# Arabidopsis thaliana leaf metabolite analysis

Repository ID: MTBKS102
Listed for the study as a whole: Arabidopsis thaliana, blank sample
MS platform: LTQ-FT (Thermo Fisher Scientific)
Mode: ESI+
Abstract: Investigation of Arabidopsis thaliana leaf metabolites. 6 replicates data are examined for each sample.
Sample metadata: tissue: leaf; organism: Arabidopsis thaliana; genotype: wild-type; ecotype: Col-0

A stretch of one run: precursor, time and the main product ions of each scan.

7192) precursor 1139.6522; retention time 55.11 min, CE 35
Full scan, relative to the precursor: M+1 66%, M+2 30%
STRONG (>40%):
1082.5917	1081.5602
MEDIUM (10-40%):
1122.6053	1121.6077
WEAK (<10%):
1120.3309	1112.6497	1111.5957	1103.3965	1102.4805	1101.7561	1083.6315	1054.6560	1053.5988	1011.7056	1010.5461	914.4249

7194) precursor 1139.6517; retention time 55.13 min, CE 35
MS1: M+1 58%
STRONG (>40%):
1121.5646	1082.5826	1081.5476
MEDIUM (10-40%):
1122.6210
WEAK (<10%):
1112.7179	1111.7855	1111.1426	1102.7770	1101.7174	1083.4755	1054.6744	1053.4641	1037.0872	1011.5969	1010.5507	914.7468

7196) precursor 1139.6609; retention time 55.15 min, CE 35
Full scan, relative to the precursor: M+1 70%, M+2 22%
STRONG (>40%):
1082.6353	1081.6047
MEDIUM (10-40%):
1122.6096	1121.6604
WEAK (<10%):
1123.6506	1112.6790	1111.6173	1103.3066	1102.3850	1083.6793	1054.6456	1053.5322	1011.5559	1010.5887	914.5648	879.5980

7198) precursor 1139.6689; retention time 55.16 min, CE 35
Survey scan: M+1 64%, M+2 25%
STRONG (>40%):
1082.5710	1081.5953
MEDIUM (10-40%):
1122.6002	1121.5914
WEAK (<10%):
1123.6522	1112.3279	1111.5575	1107.0533	1103.3895	1102.0797	1091.6403	1083.7280	1054.6327	1053.5476	1038.5583	1011.5704	1010.5988	915.5980	914.4583

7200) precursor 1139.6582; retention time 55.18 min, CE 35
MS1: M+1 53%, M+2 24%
STRONG (>40%):
1082.5857	1081.5839
MEDIUM (10-40%):
1122.6350	1121.6306
WEAK (<10%):
1120.3778	1119.3860	1112.6610	1111.5504	1101.4558	1093.5051	1092.4266	1077.8043	1054.6012	1053.5425	1011.5922	1010.5751	914.4363	879.3704

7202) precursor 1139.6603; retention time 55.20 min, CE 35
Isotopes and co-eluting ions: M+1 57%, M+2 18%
STRONG (>40%):
1121.6289	1082.6694	1081.6290
MEDIUM (10-40%):
1123.6526	1122.6594	1083.5946
WEAK (<10%):
1119.9095	1116.8146	1112.6675	1111.7247	1103.3713	1102.4993	1094.8983	1093.8690	1092.7544	1077.4701	1055.6915	1054.6882	1053.7295	1037.4586	1011.5598	1010.5415

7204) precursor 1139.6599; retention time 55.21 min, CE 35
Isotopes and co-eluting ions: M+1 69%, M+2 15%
STRONG (>40%):
1121.6129	1082.5667	1081.5477
MEDIUM (10-40%):
1122.6301
WEAK (<10%):
1120.4789	1119.2860	1115.0143	1112.6627	1111.6970	1103.7079	1101.3176	1093.4764	1092.8019	1091.5686	1085.2815	1083.4940	1072.7391	1063.6293	1054.5930	1053.6008	1011.6404	1010.4546

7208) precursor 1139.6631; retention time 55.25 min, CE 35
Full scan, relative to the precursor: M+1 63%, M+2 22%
STRONG (>40%):
1082.5823	1081.5929
MEDIUM (10-40%):
1122.6045	1121.6438
WEAK (<10%):
1120.9893	1119.4202	1115.7292	1114.9120	1114.2754	1112.7372	1111.5862	1102.3463	1094.7258	1093.5319	1092.4436	1091.5612	1090.9315	1083.6520	1054.5189	1053.5089	1011.6589	1010.6169

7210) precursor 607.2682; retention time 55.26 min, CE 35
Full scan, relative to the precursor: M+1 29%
STRONG (>40%):
395.1899
MEDIUM (10-40%):
396.2209	363.1643
WEAK (<10%):
591.1684	575.2141	561.9871	560.8232	393.2101	364.3636	265.1967	227.2340

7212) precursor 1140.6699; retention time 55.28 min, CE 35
STRONG (>40%):
1121.5756	1082.5775	1081.5721
MEDIUM (10-40%):
1123.5807	1122.5459	1083.5344
WEAK (<10%):
1124.4462	1113.4664	1112.5359	1111.6460	1103.4114	1084.4921	1054.3230	1053.4869	1011.5621	1010.5817

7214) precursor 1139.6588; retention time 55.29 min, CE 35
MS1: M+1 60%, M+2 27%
STRONG (>40%):
1082.6327	1081.6481
MEDIUM (10-40%):
1122.6207	1121.6635
WEAK (<10%):
1112.7600	1111.7010	1093.4642	1083.5809	1054.6403	1053.6324	1011.6544	1010.5283	914.4648

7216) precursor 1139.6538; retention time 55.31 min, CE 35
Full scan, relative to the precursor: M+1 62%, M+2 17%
STRONG (>40%):
1082.5724	1081.5343
MEDIUM (10-40%):
1122.6044	1121.5526
WEAK (<10%):
1123.7554	1112.5989	1111.5952	1083.5770	1054.6522	1053.5607	1011.6169	1010.5862	914.6241	879.3282

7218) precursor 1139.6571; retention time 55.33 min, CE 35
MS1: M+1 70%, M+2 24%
STRONG (>40%):
1082.6292	1081.6562
MEDIUM (10-40%):
1122.6484	1121.6772
WEAK (<10%):
1123.7083	1120.3533	1112.7395	1111.7448	1108.1431	1095.9629	1094.4512	1083.5504	1078.6146	1075.5496	1054.0513	1053.1029	1011.5408	1010.5385	927.5536	915.4872	914.5415	824.3954

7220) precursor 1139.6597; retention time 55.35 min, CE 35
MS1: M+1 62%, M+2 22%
STRONG (>40%):
1082.6044	1081.5276
MEDIUM (10-40%):
1122.6565	1121.6278
WEAK (<10%):
1114.5945	1112.6018	1111.6193	1093.5504	1083.5497	1078.2795	1054.6523	1053.6552	1011.5878	1010.5435	914.4690	879.4995

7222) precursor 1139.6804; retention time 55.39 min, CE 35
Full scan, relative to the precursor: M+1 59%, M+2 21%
STRONG (>40%):
1121.5903	1082.6090	1081.5909
MEDIUM (10-40%):
1122.6360
WEAK (<10%):
1123.6901	1112.5238	1111.5741	1093.7881	1091.3867	1083.7205	1055.6622	1054.6195	1053.4462	1011.5232	1010.5089	879.3462

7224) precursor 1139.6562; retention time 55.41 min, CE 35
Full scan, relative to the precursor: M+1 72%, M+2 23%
STRONG (>40%):
1082.6188	1081.5924
MEDIUM (10-40%):
1122.6318	1121.6451
WEAK (<10%):
1123.5289	1115.7463	1114.5071	1112.7703	1111.7526	1093.7042	1092.6339	1083.5282	1054.5316	1053.6127	1011.5620	1010.5139	915.5944	914.5358

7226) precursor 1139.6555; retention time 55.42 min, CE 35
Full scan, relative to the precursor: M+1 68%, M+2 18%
STRONG (>40%):
1082.5927	1081.5431
MEDIUM (10-40%):
1122.5836	1121.5791
WEAK (<10%):
1123.6737	1119.4525	1112.6356	1111.5316	1092.9015	1091.6190	1083.4713	1054.5885	1053.5292	1038.1639	1011.6609	1010.5269	914.3992

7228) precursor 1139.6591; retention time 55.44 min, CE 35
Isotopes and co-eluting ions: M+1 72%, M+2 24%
STRONG (>40%):
1082.6487	1081.6018
MEDIUM (10-40%):
1122.6292	1121.6497
WEAK (<10%):
1123.5380	1112.6577	1111.6190	1092.9370	1091.6146	1083.6063	1077.5754	1054.6804	1053.6384	1011.6371	1010.4635	914.5042

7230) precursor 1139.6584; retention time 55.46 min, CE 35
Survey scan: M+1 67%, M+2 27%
STRONG (>40%):
1121.5897	1082.5719	1081.5579
MEDIUM (10-40%):
1122.5936
WEAK (<10%):
1123.5493	1112.6593	1111.6688	1083.4919	1054.7457	1053.6208	1011.7177	1010.5754	915.5487

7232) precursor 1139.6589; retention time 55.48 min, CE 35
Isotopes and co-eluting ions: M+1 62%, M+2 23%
STRONG (>40%):
1121.5856	1082.6012	1081.6045
MEDIUM (10-40%):
1122.5908
WEAK (<10%):
1123.5989	1112.5992	1111.5376	1083.6295	1054.5999	1053.6031	1011.4777	1010.5304	914.5959	879.3926

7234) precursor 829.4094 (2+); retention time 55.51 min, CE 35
STRONG (>40%):
1620.7946	1619.8167	797.6520	583.3521
MEDIUM (10-40%):
1622.9038	1621.8146	1075.4576	1059.5417	1058.3860	1057.7070	813.0840	811.9998	798.6541	710.0372	584.3055
WEAK (<10%):
1602.8293	1076.4154	692.6545	690.7277	680.4615	645.0087	632.0249

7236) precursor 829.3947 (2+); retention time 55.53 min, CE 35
STRONG (>40%):
1620.8469	1619.8208	797.6552	583.3577
MEDIUM (10-40%):
1621.8267	1075.3645	1059.3544	1058.4084	812.6987	798.5491	710.5574	709.8726	584.3276
WEAK (<10%):
1622.9390	1602.6609	1076.4092	1057.3617	821.1005	811.5565	701.1931	680.3724	645.2950

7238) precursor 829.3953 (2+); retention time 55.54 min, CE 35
STRONG (>40%):
1621.8159	1620.8313	1619.8446	798.0795	797.3456	583.3295
MEDIUM (10-40%):
1075.4320	1059.3494	1058.3870	812.4634	811.4504	710.0850	692.3822	632.0897	584.3030
WEAK (<10%):
1622.8568	1076.4128	850.3146	808.3641	711.0058	701.1737	680.3668

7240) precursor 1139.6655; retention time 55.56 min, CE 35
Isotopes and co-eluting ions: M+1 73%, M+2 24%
STRONG (>40%):
1082.6150	1081.6370
MEDIUM (10-40%):
1122.6165	1121.6594
WEAK (<10%):
1123.6903	1112.6660	1111.5725	1083.6521	1054.5833	1053.5287	1011.6246	1010.5576	914.5579

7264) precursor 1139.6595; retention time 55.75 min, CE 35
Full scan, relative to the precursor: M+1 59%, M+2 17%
STRONG (>40%):
1082.6287	1081.6047
MEDIUM (10-40%):
1122.6560	1121.6272
WEAK (<10%):
1112.6420	1111.6392	1083.5791	1054.7122	1053.5551	1011.5262	1010.4541	914.5673

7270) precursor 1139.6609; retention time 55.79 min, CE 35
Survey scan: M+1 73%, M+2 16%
STRONG (>40%):
1082.5957	1081.6158
MEDIUM (10-40%):
1122.6165	1121.5719
WEAK (<10%):
1112.7242	1111.6356	1083.5890	1054.6946	1053.6044	1011.5649	1010.5854	914.5145

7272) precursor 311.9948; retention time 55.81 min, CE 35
STRONG (>40%):
283.9849	282.0032	247.0632	246.0790
MEDIUM (10-40%):
283.0176	269.9183	267.8825	248.0466	245.0827	244.0600	209.1165	203.9930	177.0975
WEAK (<10%):
285.1760	268.9340	249.1237	211.0782	210.1217	208.1042	206.1206	205.0400	201.9636

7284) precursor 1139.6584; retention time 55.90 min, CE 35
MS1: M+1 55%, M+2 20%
STRONG (>40%):
1082.6200	1081.6516
MEDIUM (10-40%):
1122.5891	1121.6077
WEAK (<10%):
1112.6675	1111.6013	1088.9841	1083.7369	1054.6097	1053.6061	1011.6274	1010.6150	914.6224	879.3719

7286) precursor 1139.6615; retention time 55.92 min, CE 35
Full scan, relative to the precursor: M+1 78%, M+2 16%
STRONG (>40%):
1082.6614	1081.6097
MEDIUM (10-40%):
1122.6219	1121.6843
WEAK (<10%):
1121.0594	1112.6422	1111.6104	1090.0768	1089.0759	1083.7070	1078.7643	1054.6023	1053.5477	1011.5945	1010.5536	914.4659

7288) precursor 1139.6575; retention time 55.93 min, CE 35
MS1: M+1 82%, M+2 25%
STRONG (>40%):
1082.6271	1081.6019
MEDIUM (10-40%):
1122.6304	1121.6680
WEAK (<10%):
1123.6506	1112.6522	1111.6256	1089.5991	1088.8308	1083.5367	1054.7323	1053.6727	1011.5892	1010.5221	914.4456	879.4485

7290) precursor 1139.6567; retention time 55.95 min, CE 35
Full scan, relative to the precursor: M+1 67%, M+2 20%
STRONG (>40%):
1082.6112	1081.5804
MEDIUM (10-40%):
1122.6458	1121.6434
WEAK (<10%):
1123.5035	1120.7463	1112.6554	1111.2770	1108.4575	1101.9088	1096.5262	1095.0667	1083.8151	1054.7817	1053.7898	1010.7288	982.5765	967.5006	914.4740

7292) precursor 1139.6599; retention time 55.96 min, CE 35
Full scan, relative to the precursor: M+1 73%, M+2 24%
STRONG (>40%):
1121.5793	1082.5914	1081.5870
MEDIUM (10-40%):
1122.5635
WEAK (<10%):
1123.5427	1120.9608	1119.7257	1112.6039	1111.6136	1083.6567	1054.7047	1053.4752	1039.7876	1011.5929	1010.6257	914.4542	879.3690

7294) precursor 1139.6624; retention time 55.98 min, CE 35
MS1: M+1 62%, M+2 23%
STRONG (>40%):
1121.6217	1082.5787	1081.6451
MEDIUM (10-40%):
1122.5834
WEAK (<10%):
1112.7328	1111.6096	1093.5784	1090.7053	1088.3898	1054.6300	1053.5308	1011.5490	1010.4991	914.4800

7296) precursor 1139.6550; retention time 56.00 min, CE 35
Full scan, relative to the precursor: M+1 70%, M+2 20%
STRONG (>40%):
1121.5992	1082.6177	1081.6016
MEDIUM (10-40%):
1123.6012	1122.5983	1083.6145
WEAK (<10%):
1112.7285	1111.5514	1089.0829	1054.7140	1053.5492	1011.6091	1010.5519	914.5128

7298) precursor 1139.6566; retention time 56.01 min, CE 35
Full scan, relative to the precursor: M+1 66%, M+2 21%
STRONG (>40%):
1082.6230	1081.6033
MEDIUM (10-40%):
1122.6019	1121.5500
WEAK (<10%):
1112.6300	1111.6360	1088.9833	1083.6122	1054.6339	1053.6461	1011.5946	1010.6241	914.5089	879.4557

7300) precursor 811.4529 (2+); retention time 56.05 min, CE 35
STRONG (>40%):
736.5685	680.0762
MEDIUM (10-40%):
1165.5879	1164.5533	801.7467	788.5833	737.5424	722.6305	681.0308	666.0583
WEAK (<10%):
1222.6086	1221.6080	1166.5614	1066.4476	1065.4552	994.4817	793.9978	793.1666	787.7906	728.0897	723.4374	666.9656

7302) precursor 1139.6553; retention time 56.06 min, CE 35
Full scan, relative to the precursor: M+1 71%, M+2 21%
STRONG (>40%):
1082.5836	1081.6056
MEDIUM (10-40%):
1122.6180	1121.6102
WEAK (<10%):
1112.7164	1111.6771	1089.4983	1088.5887	1054.5970	1053.5776	1011.6202	1010.5858	914.5403

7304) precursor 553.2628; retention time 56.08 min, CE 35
STRONG (>40%):
542.4742	541.7207	538.3655	533.5349	529.4377	481.1614	468.2763	457.1604	451.4983	426.4236
MEDIUM (10-40%):
543.5157	532.1926	527.5317	519.7582	508.0549	503.9473	498.2993	490.4297	489.4761	473.8969	466.4155	425.6939

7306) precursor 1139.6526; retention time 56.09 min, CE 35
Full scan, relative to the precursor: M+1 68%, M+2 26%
STRONG (>40%):
1082.6063	1081.6697
MEDIUM (10-40%):
1122.5863	1121.6273
WEAK (<10%):
1112.5758	1111.5959	1089.0247	1083.5651	1054.6941	1053.6567	1011.5509	1010.5988	914.6001

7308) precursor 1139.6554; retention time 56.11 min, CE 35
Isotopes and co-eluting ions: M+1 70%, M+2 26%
STRONG (>40%):
1082.6106	1081.5880
MEDIUM (10-40%):
1122.6285	1121.5911
WEAK (<10%):
1112.6351	1111.5571	1090.1008	1089.0258	1083.7128	1054.5667	1053.5018	1011.7673	1010.4706	914.4899	879.4540

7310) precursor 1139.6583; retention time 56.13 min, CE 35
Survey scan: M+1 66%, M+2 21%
STRONG (>40%):
1121.5862	1082.6212	1081.5411
MEDIUM (10-40%):
1122.6376
WEAK (<10%):
1112.6184	1111.7396	1089.0536	1083.6364	1054.7369	1053.6593	1011.6428	1010.5671	914.4629	879.2970

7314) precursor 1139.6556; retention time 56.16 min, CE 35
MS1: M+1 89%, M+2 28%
STRONG (>40%):
1082.5978	1081.6735
MEDIUM (10-40%):
1122.6124	1121.6556
WEAK (<10%):
1112.6490	1111.6279	1088.9794	1083.5011	1054.6566	1053.6104	1011.5792	1010.5721	914.5150

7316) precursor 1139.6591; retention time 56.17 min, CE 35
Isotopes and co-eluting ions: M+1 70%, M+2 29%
STRONG (>40%):
1082.6268	1081.6117
MEDIUM (10-40%):
1122.6079	1121.5884
WEAK (<10%):
1123.6584	1112.6624	1111.5729	1083.6442	1054.6367	1053.5538	1011.6556	1010.4863	914.5238

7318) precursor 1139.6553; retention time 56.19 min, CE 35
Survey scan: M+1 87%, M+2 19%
STRONG (>40%):
1121.6364	1082.6287	1081.6567
MEDIUM (10-40%):
1122.5795
WEAK (<10%):
1112.6060	1111.6373	1089.1187	1083.6073	1054.6515	1053.5917	1011.6648	1010.5602	914.4969

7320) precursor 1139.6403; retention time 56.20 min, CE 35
STRONG (>40%):
1082.6392	1081.6656
MEDIUM (10-40%):
1122.6194	1121.6443
WEAK (<10%):
1119.6854	1112.6274	1111.6508	1089.2407	1054.6456	1053.5800	1011.5878	1010.5863	914.6218

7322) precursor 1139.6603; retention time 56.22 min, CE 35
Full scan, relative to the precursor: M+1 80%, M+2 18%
STRONG (>40%):
1082.6187	1081.6301
MEDIUM (10-40%):
1122.6165	1121.6210
WEAK (<10%):
1112.7717	1111.6415	1088.7271	1083.5482	1054.6594	1053.6366	1011.5874	1010.5986	914.4725

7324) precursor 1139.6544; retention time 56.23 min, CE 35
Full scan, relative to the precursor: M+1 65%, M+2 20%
STRONG (>40%):
1082.6404	1081.5865
MEDIUM (10-40%):
1123.6086	1122.5487	1121.5885	1083.6112
WEAK (<10%):
1112.7000	1111.6941	1089.0251	1054.6194	1053.6986	1012.7413	1011.5785	1010.5774	914.5500

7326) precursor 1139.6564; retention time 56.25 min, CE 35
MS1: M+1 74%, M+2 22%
STRONG (>40%):
1082.5912	1081.5784
MEDIUM (10-40%):
1122.6105	1121.6090
WEAK (<10%):
1123.5685	1112.7509	1111.7222	1093.9578	1088.9655	1083.6958	1077.5673	1054.5841	1053.5326	1011.5787	1010.5652	914.6940

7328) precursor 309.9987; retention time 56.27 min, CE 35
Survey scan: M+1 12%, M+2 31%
STRONG (>40%):
282.0330	268.0458	246.0276
MEDIUM (10-40%):
283.0901	281.0923	247.0325	245.0423	244.0196	209.1228	204.0640	202.0293
WEAK (<10%):
279.9587	269.0393	266.9607	265.9454	240.0922	211.2065	210.2598	208.0992	202.9933	177.0839	174.9680

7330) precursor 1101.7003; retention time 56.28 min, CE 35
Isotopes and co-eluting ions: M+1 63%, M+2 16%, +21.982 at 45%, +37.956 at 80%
STRONG (>40%):
665.2476
MEDIUM (10-40%):
1083.5166	1043.4247	892.3182	666.3329	647.2491	485.2545
WEAK (<10%):
1084.6682	1044.6038	970.4963	891.3702	859.4569	834.3989	745.3312	648.3204	632.2455	607.3723	536.1798	514.2196	504.2598	486.3176	339.1849

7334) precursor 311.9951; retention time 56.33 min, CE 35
STRONG (>40%):
284.0323	283.2588	269.8914	248.1198	247.0626	246.0697
MEDIUM (10-40%):
285.1566	282.0134	268.9704	267.9795	249.1057	245.0911	211.0793	210.0539	206.0947	205.0101	204.0211	177.1560
WEAK (<10%):
244.0032	212.0544	209.0345	202.0432

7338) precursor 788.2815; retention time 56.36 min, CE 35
STRONG (>40%):
773.9613	771.5209	769.9086	768.9745	766.8126	760.2723	754.2969	736.9604	723.9178	715.3827	701.0057	690.4860
MEDIUM (10-40%):
777.6577	767.5958	764.5616	757.4379	752.8114	743.7992	737.7430	719.2910	679.9664	647.0653

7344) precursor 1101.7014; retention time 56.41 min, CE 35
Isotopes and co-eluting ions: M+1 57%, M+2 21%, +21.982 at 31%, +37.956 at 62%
STRONG (>40%):
665.2856
MEDIUM (10-40%):
1083.6061	1043.3981	892.3213	666.2643	647.2368	607.2979	486.3287	485.2998
WEAK (<10%):
1084.6981	1082.6866	1044.5325	891.3772	859.5206	834.4850	745.3145	648.2095	632.2571	598.3386	514.2991	504.2427	339.1240

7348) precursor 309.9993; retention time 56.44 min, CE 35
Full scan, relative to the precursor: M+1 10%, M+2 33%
STRONG (>40%):
282.0063	267.9290	246.0918	244.0970
MEDIUM (10-40%):
283.0282	280.9857	247.1139	245.1178	204.0686	202.0355
WEAK (<10%):
280.0082	269.0109	267.0066	239.9775	211.0883	210.0970	209.0911	208.0940	203.0174	180.2221	177.0533	175.1238

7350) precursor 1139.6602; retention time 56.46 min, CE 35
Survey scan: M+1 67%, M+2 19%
STRONG (>40%):
1082.5831	1081.6022
MEDIUM (10-40%):
1122.6194	1121.5601
WEAK (<10%):
1112.6874	1111.7003	1089.1117	1054.5715	1053.6132	1011.6051	1010.5236	914.5159

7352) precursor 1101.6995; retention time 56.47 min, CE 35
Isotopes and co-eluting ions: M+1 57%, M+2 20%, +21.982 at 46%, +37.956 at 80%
STRONG (>40%):
665.3489
MEDIUM (10-40%):
1084.6866	1083.5087	1043.3427	892.4613	666.2393	647.2122	607.2532	486.1371	485.2679
WEAK (<10%):
1044.3932	970.4592	891.6130	834.4633	745.3818	648.2493	632.2594	608.1935	598.2238	514.2927	504.2843	339.1563

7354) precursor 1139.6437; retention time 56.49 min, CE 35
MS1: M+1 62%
STRONG (>40%):
1082.6481	1081.6005
MEDIUM (10-40%):
1122.6075	1121.6000
WEAK (<10%):
1123.6730	1111.6653	1083.8243	1053.5641	1011.5986	1010.6068	914.5177	880.4503

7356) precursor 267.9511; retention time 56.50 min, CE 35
STRONG (>40%):
239.9456	203.9669
MEDIUM (10-40%):
239.2859	201.9962
WEAK (<10%):
241.0330	237.9420	225.1007	224.1922	222.9621	212.1273	205.0521	203.0157	197.0582	177.1468	176.0093	174.1254	169.0861	168.0414	167.0256	166.0347	138.0102

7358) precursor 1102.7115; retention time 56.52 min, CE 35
STRONG (>40%):
665.2834
MEDIUM (10-40%):
1084.5598	1083.5963	1044.4885	1043.4509	892.4174	666.2730	647.2550	486.2378	485.2842
WEAK (<10%):
1042.7740	893.3937	891.5428	859.3153	834.3398	745.2661	648.3096	632.2491	608.2983	607.2988	504.2308	339.2022

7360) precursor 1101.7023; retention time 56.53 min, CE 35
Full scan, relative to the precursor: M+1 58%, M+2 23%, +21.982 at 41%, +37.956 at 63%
STRONG (>40%):
665.2742
MEDIUM (10-40%):
1084.5771	1083.5319	1043.4165	892.3892	666.2738	647.2799	607.2971	485.2917
WEAK (<10%):
1044.3748	970.4165	891.6432	834.3525	745.3444	648.3509	632.2607	536.3854	514.1904	504.1939	486.2639	391.3098	339.1233

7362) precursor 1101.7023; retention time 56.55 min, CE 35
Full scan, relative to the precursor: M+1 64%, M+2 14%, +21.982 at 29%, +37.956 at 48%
STRONG (>40%):
665.2865
MEDIUM (10-40%):
1083.5486	1043.4119	892.4291	666.2919	647.2797	607.3556	486.2426	485.2965
WEAK (<10%):
1084.6877	1044.4805	970.4690	891.6351	874.5244	859.4559	834.2975	745.2919	648.4451	632.3875	598.4401	504.3036	339.2395

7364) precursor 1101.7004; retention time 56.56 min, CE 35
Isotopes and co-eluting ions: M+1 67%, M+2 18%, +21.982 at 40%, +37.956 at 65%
STRONG (>40%):
665.2656
MEDIUM (10-40%):
1083.5829	1043.4022	892.3634	666.3055	647.2901	485.3009
WEAK (<10%):
1084.6627	1044.4188	891.4064	859.2864	834.4109	745.3132	648.3024	632.2792	607.3525	598.4136	536.2718	514.2863	504.1879	486.2385	339.1813

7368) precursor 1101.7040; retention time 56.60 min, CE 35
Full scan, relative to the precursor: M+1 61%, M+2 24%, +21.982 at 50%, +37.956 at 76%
STRONG (>40%):
665.2706
MEDIUM (10-40%):
1083.5149	1043.4104	892.3499	666.3611	647.2655	485.2908
WEAK (<10%):
1084.5695	1044.4677	891.4109	859.3522	834.4572	745.3104	648.2457	632.3159	607.2671	536.2422	514.2776	504.2616	486.1625	391.3051	339.1676
